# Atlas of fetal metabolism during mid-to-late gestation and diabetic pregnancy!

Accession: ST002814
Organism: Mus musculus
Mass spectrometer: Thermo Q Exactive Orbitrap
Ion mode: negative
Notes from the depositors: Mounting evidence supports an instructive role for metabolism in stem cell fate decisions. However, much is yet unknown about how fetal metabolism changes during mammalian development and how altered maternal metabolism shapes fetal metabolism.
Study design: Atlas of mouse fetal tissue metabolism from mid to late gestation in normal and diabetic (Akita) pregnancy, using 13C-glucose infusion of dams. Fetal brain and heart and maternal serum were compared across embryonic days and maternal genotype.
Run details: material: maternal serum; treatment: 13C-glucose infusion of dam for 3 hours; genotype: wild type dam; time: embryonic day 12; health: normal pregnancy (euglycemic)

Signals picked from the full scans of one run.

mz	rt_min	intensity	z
259.0212	10.08	5.3e4	-
627.1366	10.08	5.2e4	-
632.1699	10.08	5.0e4	-
719.0947	10.08	4.5e4	-
725.1123	10.08	4.2e4	-
742.0348	10.08	4.2e4	-
643.1005	10.08	4.1e4	-
146.0442	10.08	3.9e4	-
312.0068	10.08	3.4e4	-
741.0777	10.08	2.6e4	-
158.0806	10.08	1.5e4	-
392.1293	10.14	4.0e5	1
101.0592	10.14	4.0e5	1
411.0405	10.14	2.9e5	1
335.0459	10.14	1.3e5	-
433.0225	10.14	8.4e4	-
525.9395	10.14	8.3e4	-
116.9268	10.14	7.2e4	-
509.0166	10.14	7.0e4	-
147.0282	10.14	6.5e4	-
467.9556	10.14	6.4e4	-
427.0044	10.14	6.2e4	-
194.9044	10.14	5.6e4	-
170.9953	10.14	5.5e4	-
390.9792	10.14	5.0e4	-
585.9518	10.14	4.2e4	-
195.5603	10.14	3.8e4	-
143.0697	10.14	3.1e4	-
307.1501	10.14	3.0e4	-
505.9858	10.14	2.8e4	-
524.1506	10.14	2.5e4	-
249.1485	10.14	2.4e4	-
182.9763	10.14	2.4e4	-
184.0597	10.14	2.2e4	-
117.0540	10.14	2.1e4	-
335.0339	10.14	2.1e4	-
282.0061	10.14	1.7e4	-
96.9584	10.19	3.2e5	-
194.9449	10.19	1.8e5	-
174.9453	10.19	1.6e5	-
118.9499	10.19	1.0e5	-
183.0286	10.19	9.2e4	-
216.9269	10.19	9.0e4	-
308.0562	10.19	7.1e4	-
158.9423	10.19	6.9e4	-
172.9564	10.19	6.7e4	-
351.0110	10.19	6.7e4	-
176.9343	10.19	6.3e4	-
254.9119	10.19	5.5e4	-
136.9605	10.19	4.9e4	-
236.0222	10.19	4.6e4	-
112.0500	10.19	4.4e4	-
198.9527	10.19	3.7e4	-
196.9275	10.19	3.1e4	-
182.9459	10.19	3.1e4	-
206.0452	10.19	3.0e4	-
252.9229	10.19	2.9e4	-
448.9855	10.19	2.8e4	-
93.0330	10.19	2.8e4	-
357.0277	10.19	2.8e4	-
142.0493	10.19	2.3e4	-
94.9910	10.19	2.3e4	-
166.9558	10.19	2.1e4	-
204.9972	10.19	2.1e4	-
261.0009	10.19	2.0e4	-
159.0648	10.19	1.6e4	-
292.9227	10.19	1.5e4	-
134.9238	10.19	1.4e4	-
154.0605	10.19	1.1e4	-
611.1417	10.25	4.4e5	1
229.0816	10.25	2.6e5	-
305.0676	10.25	1.0e5	-
122.9659	10.25	7.2e4	-
186.9635	10.25	5.8e4	-
184.9663	10.25	5.4e4	-
257.9906	10.25	4.7e4	-
210.9708	10.25	3.8e4	-
459.0635	10.25	3.7e4	-
182.9795	10.25	3.4e4	-
205.0336	10.25	3.1e4	-
180.9506	10.25	2.8e4	-
314.9040	10.25	2.6e4	-
182.9432	10.25	2.5e4	-
200.9848	10.25	2.4e4	-
250.0357	10.25	2.4e4	-
94.9888	10.25	2.3e4	-
140.9765	10.25	2.1e4	-
370.9998	10.25	2.0e4	-
141.0904	10.25	1.2e4	-
184.9771	10.25	1.1e4	-
351.0553	10.31	2.5e5	1
216.9174	10.31	1.5e5	-
411.0301	10.31	1.5e5	-
270.9243	10.31	1.1e5	-
709.1129	10.31	5.4e4	-
175.0231	10.31	4.8e4	-
288.9486	10.31	4.8e4	-
272.9131	10.31	4.2e4	-
433.0095	10.31	3.9e4	-
365.0167	10.31	3.6e4	-
93.0161	10.31	3.5e4	-
182.9290	10.31	3.5e4	-
184.9510	10.31	2.9e4	-
94.9545	10.31	1.9e4	-
169.9837	10.31	1.9e4	-
182.9988	10.31	1.7e4	-
194.9342	10.36	2.6e5	-
264.9414	10.36	1.6e5	-
308.0466	10.36	1.4e5	-
508.9974	10.36	1.1e5	-
166.9735	10.36	1.1e5	-
182.8979	10.36	9.8e4	-
482.9588	10.36	6.6e4	-
158.9328	10.36	6.4e4	-
218.9427	10.36	4.4e4	-
296.9204	10.36	3.6e4	-
374.8973	10.36	3.0e4	-
282.9516	10.36	2.9e4	-
182.9492	10.36	2.3e4	-
103.0133	10.36	2.2e4	-
94.9688	10.36	2.0e4	-
180.9413	10.36	2.0e4	-
71.0123	10.36	1.6e4	-
120.9362	10.36	1.5e4	-
169.0855	10.36	1.3e4	-
116.9054	10.36	1.2e4	-
138.9690	10.42	2.7e5	-
194.9573	10.42	2.6e5	-
96.9328	10.42	2.0e5	-
194.8544	10.42	1.9e5	-
254.9025	10.42	1.1e5	-
182.9912	10.42	1.0e5	-
96.9529	10.42	6.3e4	-
525.9293	10.42	5.9e4	-
194.9098	10.42	5.8e4	-
129.0904	10.42	4.9e4	-
426.9944	10.42	3.9e4	-
427.9935	10.42	3.5e4	-
606.9649	10.42	3.5e4	-
412.8522	10.42	3.1e4	-
726.9144	10.42	2.6e4	-
196.8842	10.42	2.3e4	-
111.0183	10.42	2.0e4	-
91.0295	10.42	2.0e4	-
220.1456	10.42	2.0e4	-
246.9604	10.42	1.9e4	-
196.8487	10.42	1.8e4	-
236.1724	10.42	1.5e4	-
216.8233	10.42	1.3e4	-
127.0384	10.42	1.2e4	-
336.8572	10.48	4.2e5	-
369.0037	10.48	2.8e5	1
434.8231	10.48	2.3e5	-
97.9578	10.48	2.3e5	-
254.8930	10.48	2.3e5	-
232.8819	10.48	2.1e5	-
218.9036	10.48	2.1e5	-
292.8937	10.48	1.9e5	-
412.8410	10.48	1.9e5	-
176.9153	10.48	1.9e5	-
316.8710	10.48	1.7e5	-
406.0133	10.48	1.6e5	1
330.8492	10.48	1.4e5	-
503.9800	10.48	1.1e5	-
307.0770	10.48	9.8e4	-
183.9975	10.48	9.6e4	-
456.8051	10.48	9.5e4	-
79.9555	10.48	8.6e4	-
252.9135	10.48	8.1e4	-
466.9699	10.48	7.8e4	-
352.8310	10.48	6.9e4	-
236.8824	10.48	6.3e4	-
450.7974	10.48	6.2e4	-
198.9174	10.48	6.2e4	-
405.0437	10.48	5.2e4	-
338.8526	10.48	5.1e4	-
428.8158	10.48	4.9e4	-
198.9259	10.48	4.6e4	-
374.8414	10.48	4.6e4	-
525.9607	10.48	3.8e4	-
436.8193	10.48	3.7e4	-
218.9118	10.48	3.3e4	-
238.1072	10.48	3.1e4	-
217.9074	10.48	3.1e4	-
196.8924	10.48	3.1e4	-
256.8889	10.48	2.7e4	-
316.8796	10.48	2.7e4	-
414.8375	10.48	2.6e4	-
175.9357	10.48	2.6e4	-
315.8744	10.48	2.5e4	-
352.8696	10.48	2.5e4	-
272.9035	10.48	2.4e4	-
205.1584	10.48	2.3e4	-
374.8516	10.48	2.2e4	-
119.0333	10.48	2.0e4	-
622.9305	10.48	2.0e4	-
185.1533	10.48	1.9e4	-
234.8790	10.48	1.5e4	-
169.1217	10.48	1.4e4	-
143.0108	10.48	1.4e4	-
296.2578	10.48	1.3e4	-
172.0964	10.48	1.1e4	-
96.9480	10.53	3.4e5	-
194.9168	10.53	2.1e5	-
194.9530	10.53	1.5e5	-
275.0162	10.53	5.8e4	-
372.9829	10.53	5.6e4	-
96.9704	10.53	5.2e4	-
96.9718	10.53	4.9e4	-
368.0070	10.53	2.8e4	-
186.1121	10.53	2.4e4	-
721.8655	10.53	2.1e4	-
472.8177	10.53	1.9e4	-
221.1168	10.53	1.4e4	-
184.9956	10.53	1.4e4	-
137.0258	10.53	1.3e4	-
236.8918	10.53	1.2e4	-
226.9526	10.53	1.2e4	-
132.9655	10.53	1.0e4	-
118.9404	10.59	4.1e5	-
130.0210	10.59	1.9e5	-
194.9349	10.59	1.9e5	-
442.0149	10.59	1.4e5	-
176.0178	10.59	1.2e5	1
183.0265	10.59	8.6e4	-
258.9906	10.59	8.4e4	-
238.8901	10.59	8.2e4	-
134.9143	10.59	4.7e4	-
488.9522	10.59	3.2e4	-
154.0856	10.59	2.8e4	-
294.8855	10.59	2.8e4	-
184.8918	10.59	2.8e4	-
367.0084	10.59	2.7e4	-
136.9509	10.59	2.6e4	-
358.8391	10.59	2.2e4	-
135.0646	10.59	1.2e4	-
216.9169	10.64	1.6e5	-
85.0278	10.64	1.3e5	-
158.9329	10.64	9.5e4	-
131.0243	10.64	6.9e4	-
394.9652	10.64	4.4e4	-
199.0963	10.64	1.4e4	-
310.9676	10.70	1.6e5	1
191.0448	10.70	1.5e5	-
288.9859	10.70	1.5e5	-
313.0640	10.70	8.1e4	-
362.9176	10.70	3.0e4	-
128.0701	10.70	2.8e4	-
332.9494	10.70	2.5e4	-
137.0339	10.70	1.4e4	-
96.9784	10.70	1.3e4	-
326.9417	10.70	1.2e4	-
96.9934	10.70	1.2e4	-
193.0703	10.70	1.1e4	-
85.0027	10.70	1.1e4	-
113.0135	10.76	9.2e4	-
191.0376	10.76	5.2e4	-
505.0915	10.76	4.3e4	-
371.9727	10.76	2.7e4	-
324.9171	10.76	2.5e4	-
521.0542	10.76	2.0e4	-
114.9563	10.76	1.8e4	-
348.9328	10.76	1.4e4	-
99.0070	10.76	1.2e4	-
269.2111	10.76	1.2e4	-
264.1593	10.76	1.0e4	-
406.0302	10.82	4.0e5	-
87.0070	10.82	3.3e5	-
112.0104	10.82	3.1e5	-
294.9920	10.82	2.6e5	1
267.9609	10.82	2.6e5	-
407.0333	10.82	2.5e5	-
408.0367	10.82	1.2e5	1
372.9689	10.82	9.5e4	1
478.9588	10.82	9.4e4	-
427.0082	10.82	9.3e4	-
421.0007	10.82	9.3e4	-
182.8952	10.82	8.5e4	-
192.0124	10.82	8.1e4	-
217.0142	10.82	8.0e4	1
192.0307	10.82	7.9e4	-
503.0035	10.82	7.8e4	-
228.9741	10.82	6.3e4	1
293.9960	10.82	6.0e4	-
524.9864	10.82	5.6e4	1
402.1056	10.82	5.5e4	-
338.9870	10.82	5.3e4	-
94.9913	10.82	5.0e4	-
428.0119	10.82	4.4e4	-
166.9738	10.82	4.3e4	-
362.9275	10.82	3.9e4	-
456.9771	10.82	3.8e4	-
330.9510	10.82	3.6e4	-
95.0045	10.82	3.5e4	-
114.0171	10.82	3.5e4	-
408.9546	10.82	3.1e4	-
619.9894	10.82	3.1e4	-
312.9411	10.82	2.9e4	-
250.9853	10.82	2.8e4	-
86.0312	10.82	2.1e4	-
500.0818	10.82	2.0e4	-
450.9463	10.82	1.9e4	-
156.1012	10.82	1.8e4	-
374.9578	10.82	1.7e4	-
128.0099	10.82	1.6e4	-
341.9974	10.82	1.4e4	-
288.9950	10.82	1.2e4	-
155.0698	10.82	1.2e4	-
190.9492	10.87	2.8e5	-
310.9772	10.87	1.6e5	1
175.0233	10.87	1.2e5	-
191.0534	10.87	9.7e4	-
190.9809	10.87	8.1e4	-
191.0351	10.87	4.4e4	-
169.0104	10.87	4.3e4	-
216.0103	10.87	2.9e4	-
429.0146	10.87	2.4e4	-
232.9867	10.87	2.3e4	-
448.9900	10.87	2.1e4	-
442.9823	10.87	1.9e4	-
89.0138	10.87	1.4e4	-
130.9970	10.87	1.4e4	-
187.9941	10.87	1.4e4	-
226.1072	10.87	1.3e4	-
183.1011	10.87	1.3e4	-
121.0391	10.87	1.0e4	-
234.9823	10.93	1.4e5	1
182.9365	10.93	1.1e5	-
189.1232	10.93	7.6e4	-
182.9867	10.93	7.2e4	-
332.9589	10.93	5.4e4	1
424.0878	10.93	3.2e4	-
250.9561	10.93	2.7e4	-
384.9092	10.99	2.7e4	-
289.9427	10.99	2.1e4	-
131.0809	11.05	1.2e5	-
286.9327	11.05	8.6e4	1
80.9636	11.05	4.4e4	-
251.0402	11.05	3.9e4	-
406.8902	11.05	1.3e4	-
306.0753	11.10	6.7e4	-
96.0075	11.10	3.5e4	-
184.9517	11.10	2.7e4	-
354.9410	11.10	1.7e4	-
137.0229	11.10	1.2e4	-
223.0272	11.10	1.1e4	-
117.0177	11.16	6.2e4	-
274.9751	11.16	2.7e4	-
308.9147	11.16	2.6e4	-
411.0408	11.16	1.6e4	-
78.9574	11.22	8.2e4	-
182.9327	11.22	5.9e4	-
182.9296	11.22	4.8e4	-
184.8943	11.22	2.9e4	-
187.1189	11.22	2.7e4	-
182.9984	11.22	2.2e4	-
327.0432	11.22	1.7e4	-
305.0614	11.28	1.4e5	-
521.9807	11.28	1.3e5	-
543.9625	11.28	2.7e4	-
198.9161	11.28	1.5e4	-
276.8940	11.28	1.4e4	-
402.1584	11.28	1.2e4	-
94.9820	11.28	1.2e4	-
182.9896	11.34	9.7e4	-
308.0561	11.34	6.9e4	-
386.0320	11.34	4.4e4	-
338.9870	11.34	3.9e4	-
351.0106	11.34	2.0e4	-
134.9238	11.34	1.6e4	-
261.0063	11.34	1.3e4	-
169.0857	11.34	1.1e4	-
237.0903	11.34	1.1e4	-
159.1123	11.40	1.7e5	-
279.0716	11.40	8.6e4	-
216.9270	11.40	6.8e4	-
94.9914	11.40	6.5e4	-
199.1048	11.40	5.6e4	-
265.0772	11.40	3.6e4	-
243.0950	11.40	3.6e4	-
301.0534	11.40	3.5e4	-
162.8917	11.40	3.3e4	-
305.0695	11.40	2.0e4	-
341.0457	11.40	1.8e4	-
156.8933	11.40	1.7e4	-
120.0108	11.40	1.6e4	-
333.0777	11.40	1.6e4	-
389.0400	11.40	1.4e4	-
161.8924	11.40	1.3e4	-
174.9454	11.45	1.2e5	-
240.8695	11.45	5.7e4	-
238.8688	11.45	4.0e4	-
234.8708	11.45	3.7e4	-
237.8699	11.45	3.6e4	-
160.8910	11.45	2.3e4	-
214.9382	11.45	2.2e4	-
242.8715	11.45	2.2e4	-
239.8702	11.45	2.2e4	-
159.8923	11.45	2.2e4	-
236.8688	11.45	2.0e4	-
